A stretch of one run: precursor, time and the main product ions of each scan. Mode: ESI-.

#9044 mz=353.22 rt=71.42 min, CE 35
Intense (30-100%): m/z 335.25
Moderate (5-30%): m/z 337.29	259.36	317.19	309.34	257.24
Faint (0-5%): m/z 306.98

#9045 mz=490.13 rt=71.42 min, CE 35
Intense (30-100%): m/z 454.19
Moderate (5-30%): m/z 472.26
Faint (0-5%): m/z 452.14	447.33

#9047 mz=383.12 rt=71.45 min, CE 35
Intense (30-100%): m/z 341.19	323.15
Moderate (5-30%): m/z 365.42	337.44	339.35

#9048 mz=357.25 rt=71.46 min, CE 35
Intense (30-100%): m/z 339.27
Moderate (5-30%): m/z 341.26	323.46	313.20	311.20	321.27

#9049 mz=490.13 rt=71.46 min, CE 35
Intense (30-100%): m/z 454.28
Moderate (5-30%): m/z 445.42	452.15	443.49
Faint (0-5%): m/z 444.31

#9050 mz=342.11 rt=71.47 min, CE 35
Intense (30-100%): m/z 323.24	324.40	325.34	179.06
Moderate (5-30%): m/z 142.93	297.34	180.00	113.92	314.28	298.23	129.03	143.96	160.81	112.96	118.90	315.10	319.17	298.94
Faint (0-5%): m/z 311.53	263.35	100.93

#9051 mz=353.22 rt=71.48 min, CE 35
Intense (30-100%): m/z 335.25
Moderate (5-30%): m/z 337.27	307.06	259.28
Faint (0-5%): m/z 309.23

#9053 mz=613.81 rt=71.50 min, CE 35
Intense (30-100%): m/z 594.99	567.47	483.18	559.13
Moderate (5-30%): m/z 569.56	395.33	577.00	487.35	386.16	443.83	407.22	365.25	271.14	596.39	425.38	503.23	550.49	537.31	315.54	391.23	324.89	426.29

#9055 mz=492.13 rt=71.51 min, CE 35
Intense (30-100%): m/z 456.32
Moderate (5-30%): m/z 454.26	445.44	455.23	446.56

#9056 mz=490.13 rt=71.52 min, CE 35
Intense (30-100%): m/z 454.35
Moderate (5-30%): m/z 453.64	472.22

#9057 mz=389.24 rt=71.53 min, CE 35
Intense (30-100%): m/z 371.34	343.22
Moderate (5-30%): m/z 345.28	261.24	329.00	289.32	372.24	315.39	233.29	351.49	347.29	339.38	337.15	187.35	275.21	259.08	353.45	247.20	201.17	320.93	374.25	231.38

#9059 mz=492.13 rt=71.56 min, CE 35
Intense (30-100%): m/z 456.24	454.14	455.22
Moderate (5-30%): m/z 446.12	447.73	457.23	473.53	206.08	417.97
Faint (0-5%): m/z 313.19	474.15	445.08

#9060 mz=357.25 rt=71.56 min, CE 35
Intense (30-100%): m/z 339.30
Moderate (5-30%): m/z 311.16	341.32	323.34	243.27	297.32	321.27
Faint (0-5%): m/z 229.32	299.27	293.42

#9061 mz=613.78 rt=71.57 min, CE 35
Intense (30-100%): m/z 595.90	578.00	566.97	451.73	577.10
Moderate (5-30%): m/z 542.02	543.76	381.18	429.39	469.15	530.75	205.19	570.11	569.07	526.23	474.26	567.77	549.03	383.40	211.16	524.81	341.35

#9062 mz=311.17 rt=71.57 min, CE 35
Intense (30-100%): m/z 293.11	182.97
Moderate (5-30%): m/z 183.98	247.15	267.21	311.25	275.02	251.11	197.20	249.43	265.08	197.99	225.10
Faint (0-5%): m/z 142.99	281.91	170.12	272.80

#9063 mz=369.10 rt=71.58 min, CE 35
Intense (30-100%): m/z 323.15	351.23
Moderate (5-30%): m/z 333.25	325.26	350.25	311.17

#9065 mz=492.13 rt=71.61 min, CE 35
Intense (30-100%): m/z 456.37	454.31	455.52
Moderate (5-30%): m/z 474.46	457.29	473.73	445.39
Faint (0-5%): m/z 483.50

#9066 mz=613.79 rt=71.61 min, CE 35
Intense (30-100%): m/z 595.31	569.62	577.84	540.26	531.95	584.86	545.03
Moderate (5-30%): m/z 511.04	481.53	440.41	556.50	595.94	467.27	596.78	529.46	535.13	493.57	567.50	349.15	587.14	427.27	355.21

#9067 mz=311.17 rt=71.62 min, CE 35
Intense (30-100%): m/z 182.99	293.22
Moderate (5-30%): m/z 311.19	267.19	184.05	197.10	283.29	249.18	169.98	247.18	237.26	248.39	239.34	233.18
Faint (0-5%): m/z 269.06

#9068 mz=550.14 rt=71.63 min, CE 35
Intense (30-100%): m/z 514.26	454.24	219.94	201.68
Moderate (5-30%): m/z 504.28	460.24	507.40	478.14	535.64	448.32	490.30	342.18	377.22	189.20	440.21	513.06	205.09	339.16	429.23	506.15	533.19	233.03

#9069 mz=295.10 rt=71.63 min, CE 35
Intense (30-100%): m/z 251.10
Moderate (5-30%): m/z 277.26	160.95	253.15	112.93	279.07	151.02
Faint (0-5%): m/z 235.02

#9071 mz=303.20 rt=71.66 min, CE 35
Intense (30-100%): m/z 285.22

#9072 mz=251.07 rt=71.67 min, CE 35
Intense (30-100%): m/z 233.11	207.13	214.86	251.20	223.00
Moderate (5-30%): m/z 100.81	235.18	221.06	160.93	136.95	112.97	195.22	155.16	149.00	209.14	190.97	124.93	193.12	205.23	175.03	231.32	114.99

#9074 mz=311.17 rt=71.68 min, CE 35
Intense (30-100%): m/z 182.98	293.28	267.18
Moderate (5-30%): m/z 311.28	183.94	253.21	239.03	248.92	197.14	292.61	169.80	251.23	269.08	247.40	225.07	275.25	249.52	210.35	263.22
Faint (0-5%): m/z 198.09	255.24

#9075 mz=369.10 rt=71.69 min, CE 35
Intense (30-100%): m/z 323.13
Moderate (5-30%): m/z 351.42	325.08	350.75	313.27
Faint (0-5%): m/z 341.22

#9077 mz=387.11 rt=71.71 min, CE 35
Intense (30-100%): m/z 341.22
Moderate (5-30%): m/z 369.12

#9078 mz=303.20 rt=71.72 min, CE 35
Intense (30-100%): m/z 285.30

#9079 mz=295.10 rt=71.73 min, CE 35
Intense (30-100%): m/z 251.13
Moderate (5-30%): m/z 277.19	160.84

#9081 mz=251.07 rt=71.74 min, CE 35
Intense (30-100%): m/z 251.20	233.01	207.18	209.25	113.02	214.92	183.20	195.22	131.12	124.99
Moderate (5-30%): m/z 221.63	160.99	223.05	177.03	149.14	191.02	100.78	216.03	109.97	87.00	142.10	203.05

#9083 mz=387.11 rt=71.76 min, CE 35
Intense (30-100%): m/z 341.25
Faint (0-5%): m/z 368.86	369.55

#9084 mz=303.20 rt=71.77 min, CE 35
Intense (30-100%): m/z 285.22

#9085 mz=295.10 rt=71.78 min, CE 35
Intense (30-100%): m/z 251.15
Moderate (5-30%): m/z 277.12	160.97
Faint (0-5%): m/z 279.19	234.59	259.07	217.07

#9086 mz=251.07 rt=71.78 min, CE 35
Intense (30-100%): m/z 207.13	233.08	214.93	223.15	112.94	221.95	173.03	191.11	250.98	142.91
Moderate (5-30%): m/z 178.94	189.06	221.31	137.08	160.90	130.85	96.84	206.00	101.07	195.50	208.91	116.80

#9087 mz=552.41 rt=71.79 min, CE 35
Intense (30-100%): m/z 456.28	515.76	514.16	489.22
Moderate (5-30%): m/z 221.92	543.08	480.13	491.53	516.43	468.89	507.00	467.59	534.15	203.99	498.51	528.71	536.92	531.63	535.02	316.16	220.87	496.37

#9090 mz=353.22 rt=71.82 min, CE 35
Intense (30-100%): m/z 335.22
Moderate (5-30%): m/z 337.33	309.22
Faint (0-5%): m/z 317.23

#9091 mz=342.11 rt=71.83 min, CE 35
Intense (30-100%): m/z 323.35	180.00	324.46
Moderate (5-30%): m/z 297.28	119.10	325.25	298.31	305.69	309.04	250.40	279.34	183.04	179.01	143.08	144.07	326.30	113.09	161.21	284.09	255.14	131.82	199.08

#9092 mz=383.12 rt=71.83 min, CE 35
Intense (30-100%): m/z 341.16	323.14
Moderate (5-30%): m/z 365.33	339.25	347.18	279.31	293.03
Faint (0-5%): m/z 337.29	367.39

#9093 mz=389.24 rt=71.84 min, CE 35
Intense (30-100%): m/z 371.20	343.31
Moderate (5-30%): m/z 372.41	353.31	345.30	199.28	289.26	341.08	145.00	219.01	205.07	329.17	275.30	346.23	309.16	315.04	233.24	359.35	261.20
Faint (0-5%): m/z 196.18	171.24	303.46

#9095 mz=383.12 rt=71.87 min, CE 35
Intense (30-100%): m/z 341.23	323.14
Moderate (5-30%): m/z 339.34	365.27	325.28
Faint (0-5%): m/z 311.11	337.23

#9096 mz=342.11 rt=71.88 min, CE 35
Intense (30-100%): m/z 323.24	178.93
Moderate (5-30%): m/z 325.36	297.12	324.34	180.03	229.04	199.07	298.14	279.26	305.97	118.92	205.07	301.39	143.07	130.85	293.43
Faint (0-5%): m/z 113.01	322.13

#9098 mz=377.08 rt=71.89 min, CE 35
Intense (30-100%): m/z 341.17
Moderate (5-30%): m/z 359.24	214.97	293.28	332.91	358.29	331.17	181.25	285.42	259.10
Faint (0-5%): m/z 321.21

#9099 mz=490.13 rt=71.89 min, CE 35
Intense (30-100%): m/z 454.23

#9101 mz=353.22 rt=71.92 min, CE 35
Intense (30-100%): m/z 335.36
Moderate (5-30%): m/z 337.33	259.28	307.24
Faint (0-5%): m/z 316.66

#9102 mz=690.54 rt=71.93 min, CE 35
Intense (30-100%): m/z 348.25	644.63	602.46	672.69	645.74	630.21	571.30	407.42	601.19	570.29	463.23
Moderate (5-30%): m/z 668.03	333.34	391.38	332.17	552.53	670.07	538.19	440.37

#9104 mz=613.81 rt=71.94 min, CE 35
Intense (30-100%): m/z 594.95	567.69	596.14	433.43	566.93	568.79	546.05	540.23	409.57	260.92	535.46	570.24	551.56	553.76
Moderate (5-30%): m/z 294.72	271.49	556.19	563.70	252.86	605.88	554.40	341.12

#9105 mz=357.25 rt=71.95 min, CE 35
Intense (30-100%): m/z 339.29
Moderate (5-30%): m/z 341.29	323.41	313.19
Faint (0-5%): m/z 321.34

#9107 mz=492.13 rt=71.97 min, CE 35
Intense (30-100%): m/z 456.26	454.25
Moderate (5-30%): m/z 455.25	445.71	448.26	473.76	448.93
Faint (0-5%): m/z 431.66	472.69	247.01	475.14	406.37

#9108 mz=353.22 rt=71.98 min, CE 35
Intense (30-100%): m/z 335.35
Moderate (5-30%): m/z 259.29	337.30	307.26	317.30	311.26	309.23

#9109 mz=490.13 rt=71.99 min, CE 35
Intense (30-100%): m/z 454.28
Moderate (5-30%): m/z 446.08
Faint (0-5%): m/z 394.38

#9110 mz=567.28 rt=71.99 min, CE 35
Intense (30-100%): m/z 317.28
Moderate (5-30%): m/z 548.93	531.00	521.47	477.40	524.06	508.33	547.22	551.36	495.21	552.06
Faint (0-5%): m/z 479.56	518.75

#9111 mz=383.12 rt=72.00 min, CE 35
Intense (30-100%): m/z 341.17	323.11
Moderate (5-30%): m/z 365.39	339.39	364.18
Faint (0-5%): m/z 337.07

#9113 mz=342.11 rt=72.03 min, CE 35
Intense (30-100%): m/z 323.30	324.34	178.99	179.97
Moderate (5-30%): m/z 325.24	326.16	298.41	131.01	162.14	183.19	143.97	184.98	213.08	112.89	297.44	190.97
Faint (0-5%): m/z 160.85	275.41	132.11	257.05

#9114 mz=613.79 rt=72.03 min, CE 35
Intense (30-100%): m/z 567.50	577.46	439.12	418.52	409.80	589.80	574.98	570.64	559.57	604.92	277.32	435.74	424.34	596.18	595.50	375.40	481.61	227.21
Moderate (5-30%): m/z 515.22	522.99	268.30	539.29

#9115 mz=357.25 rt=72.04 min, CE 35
Intense (30-100%): m/z 339.33
Moderate (5-30%): m/z 341.30	313.23	311.19

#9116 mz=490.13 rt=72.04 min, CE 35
Intense (30-100%): m/z 454.18
Moderate (5-30%): m/z 472.26	443.69	452.37	455.46

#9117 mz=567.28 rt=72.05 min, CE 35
Intense (30-100%): m/z 317.35	521.05
Moderate (5-30%): m/z 531.44	521.96	549.01	495.60	383.13	503.48	523.40	345.34	462.99
Faint (0-5%): m/z 452.55	311.50

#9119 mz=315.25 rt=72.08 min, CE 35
Intense (30-100%): m/z 297.27
Moderate (5-30%): m/z 269.40	298.41	271.21	267.37	255.15	295.27	253.21	251.28	287.38	225.34
Faint (0-5%): m/z 141.04	279.14	315.38	299.14

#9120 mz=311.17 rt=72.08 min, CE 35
Intense (30-100%): m/z 183.06	293.16	267.09
Moderate (5-30%): m/z 184.03	249.35	247.28	197.07	198.04	295.36	311.30	275.15	283.10
Faint (0-5%): m/z 195.13	223.03	211.09

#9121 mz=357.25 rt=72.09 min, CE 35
Intense (30-100%): m/z 339.37
Moderate (5-30%): m/z 323.22	341.38	311.31	313.26
Faint (0-5%): m/z 285.25

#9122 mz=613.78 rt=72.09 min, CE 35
Intense (30-100%): m/z 577.47	545.86	567.15	596.29	583.34	585.00	511.39	319.27	595.39	374.97	415.48	570.06	311.33	485.51	549.98	578.23	523.39	359.63	346.34
Moderate (5-30%): m/z 409.60	491.65	470.20

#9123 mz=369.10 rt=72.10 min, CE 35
Intense (30-100%): m/z 323.20	351.31
Moderate (5-30%): m/z 333.01	325.27	350.01	341.28	238.82	279.19	353.36
Faint (0-5%): m/z 281.53

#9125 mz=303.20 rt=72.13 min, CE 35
Intense (30-100%): m/z 285.30

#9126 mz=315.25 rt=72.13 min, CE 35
Intense (30-100%): m/z 297.33
Moderate (5-30%): m/z 253.21	269.39	267.21	255.44	295.36	271.11	298.53	279.41
Faint (0-5%): m/z 205.31	251.46

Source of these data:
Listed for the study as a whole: food metagenome, blank sample
Acquired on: LTQ-FT (Thermo Fisher Scientific)
This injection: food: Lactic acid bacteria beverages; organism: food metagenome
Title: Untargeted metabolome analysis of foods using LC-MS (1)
